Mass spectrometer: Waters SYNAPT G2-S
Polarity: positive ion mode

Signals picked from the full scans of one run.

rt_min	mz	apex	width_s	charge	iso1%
7.80	973.485	3.8e2	15	-	-
7.83	332.328	7.6e2	6	-	-
7.83	338.277	7.0e2	5	-	-
7.83	233.079	3.9e2	8	-	-
7.84	542.323	2.6e3	3	-	-
7.84	184.074	1.9e3	3	-	-
7.84	329.210	3.7e2	6	-	-
7.86	454.353	1.5e3	6	-	-
7.86	321.202	3.7e2	8	-	-
7.88	526.294	2.5e3	3	-	-
7.88	329.173	3.5e2	4	-	-
7.90	568.340	7.1e3	5	-	-
7.90	579.292	1.8e3	4	1	30
7.90	263.238	8.5e2	4	-	-
7.90	480.345	8.4e2	4	-	-
7.90	245.227	6.4e2	7	-	-
7.90	561.282	6.4e2	3	-	-
7.90	619.289	5.9e2	6	-	-
7.90	972.475	5.4e2	20	-	-
7.90	347.126	5.0e2	6	-	-
7.93	479.296	6.8e3	6	-	-
7.93	337.274	2.7e3	5	-	-
7.93	318.240	2.6e3	4	1	26
7.93	296.259	4.6e2	9	-	-
7.93	522.255	4.4e2	3	-	-
7.95	502.329	6.5e3	4	-	-
7.95	184.073	2.4e3	5	-	-
7.95	289.154	2.2e3	5	-	-
7.95	314.285	1.1e3	4	-	-
7.95	790.586	5.0e2	5	-	-
7.95	388.347	4.8e2	4	-	-
7.96	212.238	1.0e3	4	-	-
7.96	365.134	9.5e2	8	-	-
7.96	119.086	4.8e2	4	-	-
7.98	279.232	1.2e3	5	-	-
7.98	397.163	5.8e2	29	1	40
7.98	972.483	5.1e2	55	-	-
7.98	579.295	4.3e2	11	-	-
8.00	318.242	1.6e3	5	-	-
8.00	374.343	4.8e2	13	-	-
8.02	334.216	5.8e2	7	-	-
8.02	413.264	4.9e2	10	-	-
8.03	119.086	6.7e2	4	-	-
8.05	212.237	1.4e3	3	-	-
8.05	413.137	7.6e2	11	-	-
8.05	301.217	6.8e2	4	-	-
8.05	468.345	6.8e2	7	-	-
8.07	296.295	3.8e3	7	-	-
8.10	277.216	2.5e3	6	1	21
8.10	317.208	9.4e2	5	-	-
8.10	357.170	7.0e2	30	-	-
8.10	622.379	3.8e2	6	-	-
8.11	381.110	2.4e3	6	1	29
8.11	163.076	8.9e2	6	-	-
8.11	351.193	6.4e2	7	-	-
8.11	105.034	6.3e2	5	-	-
8.11	360.361	3.9e2	9	-	-
8.13	608.403	2.0e3	6	-	-
8.13	314.342	1.9e3	4	-	-
8.13	335.219	1.3e3	9	-	-
8.13	609.880	7.0e2	4	-	-
8.13	388.342	4.2e2	4	-	-
8.15	269.208	1.5e3	4	-	-
8.15	572.437	1.5e3	3	-	-
8.15	282.279	7.0e2	10	-	-
8.15	649.410	6.3e2	4	-	-
8.15	313.237	6.0e2	9	-	-
8.15	565.355	4.5e2	4	-	-
8.16	299.162	4.7e3	3	-	-
8.16	484.384	2.0e3	3	-	-
8.16	429.282	1.8e3	7	1	31
8.16	379.306	1.8e3	4	-	-
8.16	313.274	1.5e3	5	1	23
8.16	440.359	1.5e3	3	-	-
8.16	820.563	1.2e3	6	1	47
8.16	709.415	8.5e2	8	1	59
8.16	864.589	6.8e2	6	1	44
8.16	313.234	6.6e2	11	-	-
8.16	385.255	5.5e2	4	-	-
8.16	693.445	5.0e2	8	-	-
8.18	395.207	5.3e3	3	-	-
8.18	732.510	4.8e3	6	1	34
8.18	534.296	3.6e3	5	1	34
8.18	484.254	3.4e3	3	-	-
8.18	283.263	2.9e3	3	1	16
8.18	776.535	2.8e3	7	1	34
8.18	327.195	1.1e3	8	-	-
8.18	225.112	1.1e3	7	-	-
8.18	467.227	9.8e2	6	-	-
8.18	555.293	9.5e2	5	1	22
8.18	520.332	7.0e2	5	-	-
8.18	671.458	6.6e2	8	1	38
8.18	537.282	6.1e2	4	-	-
8.18	445.261	5.8e2	11	-	-
8.18	753.436	5.1e2	9	1	30
8.18	261.222	4.0e2	7	-	-
8.18	468.353	3.5e2	7	-	-
8.20	473.308	5.4e3	5	1	27
8.20	489.282	2.5e3	5	1	33
8.20	286.311	2.4e3	4	-	-
8.20	451.327	1.4e3	4	1	31
8.20	693.437	6.3e2	5	-	-
8.20	532.382	4.1e2	3	-	-
8.22	495.352	7.0e3	4	-	-
8.22	227.201	6.5e3	8	1	19
8.22	539.378	5.5e3	6	1	31
8.22	533.307	5.4e3	4	1	31
8.22	512.379	4.4e3	4	1	21
8.22	583.405	3.1e3	6	1	28
8.22	561.362	3.0e3	9	-	-
8.22	621.360	2.4e3	7	1	34
8.22	277.216	2.3e3	6	-	-
8.22	605.387	1.9e3	7	1	34
8.22	665.388	1.6e3	8	1	28
8.22	649.415	1.1e3	6	1	45
8.22	962.414	8.6e2	5	-	-
8.22	317.208	7.8e2	7	-	-
8.22	270.314	4.5e2	4	-	-
8.23	561.360	6.6e3	8	1	31
8.23	577.335	4.8e3	6	1	24
8.23	627.431	1.2e3	8	1	38
8.25	372.348	5.1e3	3	-	-
8.25	400.342	1.5e3	4	-	-
8.25	255.231	4.6e2	10	-	-
8.28	301.141	6.5e3	5	1	15
8.28	355.285	5.3e2	3	-	-
8.28	304.299	5.0e2	18	-	-
8.28	457.363	4.4e2	10	-	-
8.30	480.308	2.4e3	3	-	-
8.30	304.302	8.0e2	8	-	-
8.30	280.261	5.4e2	7	-	-
8.30	339.290	3.3e2	9	-	-
8.32	320.256	3.1e3	4	1	19
8.32	336.231	1.3e3	5	-	-
8.32	428.373	1.3e3	9	1	23
8.32	812.449	4.7e2	6	-	-
8.34	504.343	8.2e2	6	-	-
8.36	279.231	2.7e3	5	-	-
8.36	251.128	6.2e2	5	-	-
8.36	794.594	4.1e2	16	-	-
8.36	341.173	4.0e2	9	-	-
8.36	338.278	3.6e2	6	-	-
8.36	581.307	3.4e2	6	-	-
8.36	429.240	3.3e2	13	-	-
8.38	416.373	1.3e3	6	-	-
8.38	378.262	7.6e2	6	-	-
8.38	263.237	5.5e2	11	-	-
8.40	358.368	2.9e3	3	-	-
8.40	363.155	1.8e3	8	1	9
8.40	702.500	1.1e3	3	-	-
8.40	379.128	8.2e2	5	-	-
8.40	319.226	6.5e2	7	-	-
8.40	688.469	6.4e2	7	-	-
8.40	349.236	4.8e2	4	-	-
8.40	407.182	4.2e2	5	-	-
8.40	413.266	3.5e2	14	-	-
8.42	614.446	2.1e3	3	-	-
8.42	658.474	1.5e3	3	-	-
8.42	324.326	4.0e2	5	-	-
8.43	369.385	8.8e2	4	-	-
8.43	571.424	7.6e2	4	-	-
8.43	314.342	6.5e2	4	-	-
8.43	496.352	3.3e2	5	-	-
8.45	227.201	5.0e3	4	1	15
8.45	258.185	1.8e3	3	-	-
8.45	399.272	7.3e2	5	-	-
8.45	468.388	4.6e2	8	-	-
8.45	600.465	3.3e2	10	-	-
8.47	597.084	3.4e3	3	-	-
8.47	283.224	2.1e3	4	-	-
8.47	766.527	6.8e2	4	-	-
8.47	439.245	5.5e2	7	-	-
8.47	499.410	3.8e2	5	-	-
8.48	575.102	2.3e3	4	-	-
8.48	678.477	1.8e3	3	1	38
8.48	722.504	8.3e2	4	1	72
8.48	512.416	7.0e2	6	-	-
8.48	686.470	5.4e2	5	-	-
8.48	327.251	5.1e2	6	-	-
8.48	730.496	4.5e2	5	-	-
8.48	337.104	3.5e2	20	-	-
8.50	634.452	2.3e3	4	1	42
8.52	590.427	3.2e3	4	1	29
8.52	313.214	1.5e3	5	1	18
8.52	306.279	8.6e2	11	-	-
8.52	642.444	5.0e2	7	-	-
8.54	546.401	3.1e3	5	1	34
8.54	502.374	2.6e3	4	1	27
8.54	268.300	2.3e3	4	-	-
8.54	331.224	2.1e3	6	1	19
8.54	441.322	9.6e2	4	1	21
8.54	608.390	6.4e2	8	-	-
8.54	291.229	6.2e2	6	-	-
8.54	419.278	5.0e2	4	-	-
8.54	529.374	4.6e2	6	-	-
8.54	485.346	4.5e2	6	-	-
8.54	329.188	4.2e2	7	-	-
8.54	347.198	4.0e2	4	-	-
8.54	554.389	3.3e2	5	-	-
8.55	458.347	1.5e3	7	-	-
